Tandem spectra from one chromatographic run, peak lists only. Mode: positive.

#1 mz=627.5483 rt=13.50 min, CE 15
peak 81.0716 21
peak 91.0567 52
peak 93.0722 14
peak 95.0879 27
peak 105.0727 39
peak 109.1042 22
peak 117.0734 14
peak 119.0884 26
peak 131.0888 30
peak 133.1059 24
peak 145.1043 16
peak 147.1208 15
peak 203.1844 24
peak 269.2331 28
peak 341.3127 439
peak 342.3162 100
peak 395.3253 18
peak 627.5481 999

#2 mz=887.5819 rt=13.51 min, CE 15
peak 145.1049 52
peak 195.1031 48
peak 269.2327 141
peak 269.2394 51
peak 283.0243 117
peak 287.2437 50
peak 341.3137 458
peak 343.2704 211
peak 395.3265 124
peak 604.5480 67
peak 627.5493 999
peak 628.5513 520
peak 629.5502 122
peak 629.5615 89
peak 715.3477 108
peak 842.7056 53
peak 887.5723 249
peak 887.5941 87

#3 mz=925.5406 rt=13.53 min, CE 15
peak 193.1372 27
peak 298.9999 98
peak 328.8973 35
peak 341.3155 24
peak 343.2019 54
peak 488.8755 26
peak 531.3524 25
peak 608.9528 25
peak 627.5449 39
peak 665.5082 47
peak 695.6841 26
peak 812.5572 39
peak 860.4963 24
peak 909.5655 172
peak 910.5770 75
peak 911.5760 33
peak 912.1061 35
peak 925.5382 999

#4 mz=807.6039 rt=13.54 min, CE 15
peak 119.0892 867
peak 123.1207 603
peak 153.0703 856
peak 208.0017 902
peak 245.1180 604
peak 264.2779 680
peak 465.8576 856
peak 491.0960 999
peak 495.5681 560
peak 506.4044 790
peak 513.9634 593
peak 608.2787 560
peak 627.5374 867
peak 674.6437 560
peak 693.1218 670
peak 715.6711 571
peak 750.6034 845
peak 807.5962 558

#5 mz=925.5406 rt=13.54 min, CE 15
peak 204.1873 18
peak 299.0011 101
peak 341.3062 16
peak 341.3152 16
peak 343.2016 16
peak 577.5287 18
peak 627.5441 26
peak 629.5378 20
peak 665.5057 24
peak 666.5148 19
peak 671.4975 16
peak 734.8223 16
peak 739.5180 20
peak 745.5159 23
peak 800.6588 15
peak 853.0367 20
peak 889.6645 14
peak 925.5360 999

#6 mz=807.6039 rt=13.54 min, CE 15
peak 127.0768 284
peak 149.1385 337
peak 208.0062 999
peak 267.1641 337
peak 277.2276 284
peak 377.4021 245
peak 381.2135 278
peak 399.1704 311
peak 458.8629 265
peak 485.4178 318
peak 494.4440 225
peak 515.5672 238
peak 603.5505 271
peak 625.5300 351
peak 632.5190 483
peak 651.4857 225
peak 763.5765 225
peak 807.6093 655

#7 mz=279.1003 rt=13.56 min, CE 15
peak 128.0658 62
peak 129.0694 90
peak 129.0741 79
peak 149.0836 83
peak 153.0734 62
peak 156.1061 65
peak 171.0374 74
peak 173.0523 110
peak 173.0590 132
peak 179.1222 55
peak 183.0308 70
peak 184.0435 87
peak 201.0502 999
peak 202.0511 105
peak 209.1264 82
peak 231.8878 67
peak 235.1181 63
peak 279.1005 806

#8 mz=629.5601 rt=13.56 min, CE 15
peak 79.0569 18
peak 81.0718 22
peak 91.0571 40
peak 93.0727 41
peak 95.0881 32
peak 105.0738 30
peak 109.1036 27
peak 121.1046 13
peak 131.0893 15
peak 161.1395 15
peak 163.1526 15
peak 203.1821 20
peak 204.1889 15
peak 341.3116 148
peak 342.3156 202
peak 343.3203 30
peak 396.3258 15
peak 629.5602 999

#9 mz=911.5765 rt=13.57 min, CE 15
peak 191.0762 40
peak 203.0592 36
peak 265.0137 38
peak 283.0246 999
peak 284.0286 159
peak 627.5459 61
peak 628.5493 74
peak 629.5609 137
peak 630.5690 35
peak 630.8235 38
peak 649.5297 105
peak 650.5346 288
peak 651.5406 185
peak 676.5809 34
peak 909.5455 47
peak 909.5580 113
peak 909.5757 65
peak 911.5734 925

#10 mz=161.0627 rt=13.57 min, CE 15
peak 53.0832 278
peak 56.0610 278
peak 77.0823 426
peak 89.0400 352
peak 98.9871 518
peak 118.0445 999

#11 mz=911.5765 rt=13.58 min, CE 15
peak 265.0138 74
peak 283.0247 999
peak 284.0289 92
peak 341.3134 28
peak 342.3186 23
peak 595.3045 20
peak 627.5466 30
peak 628.5474 56
peak 629.5633 95
peak 630.5701 35
peak 649.5190 39
peak 649.5352 24
peak 650.5313 201
peak 651.5411 187
peak 652.5605 22
peak 889.8011 21
peak 909.5645 31
peak 911.5721 791

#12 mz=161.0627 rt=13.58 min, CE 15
peak 90.0500 999
peak 91.0528 227
peak 110.9222 318
peak 129.1319 666
peak 130.0811 257
peak 133.0679 726

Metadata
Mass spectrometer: Waters SYNAPT G2-S
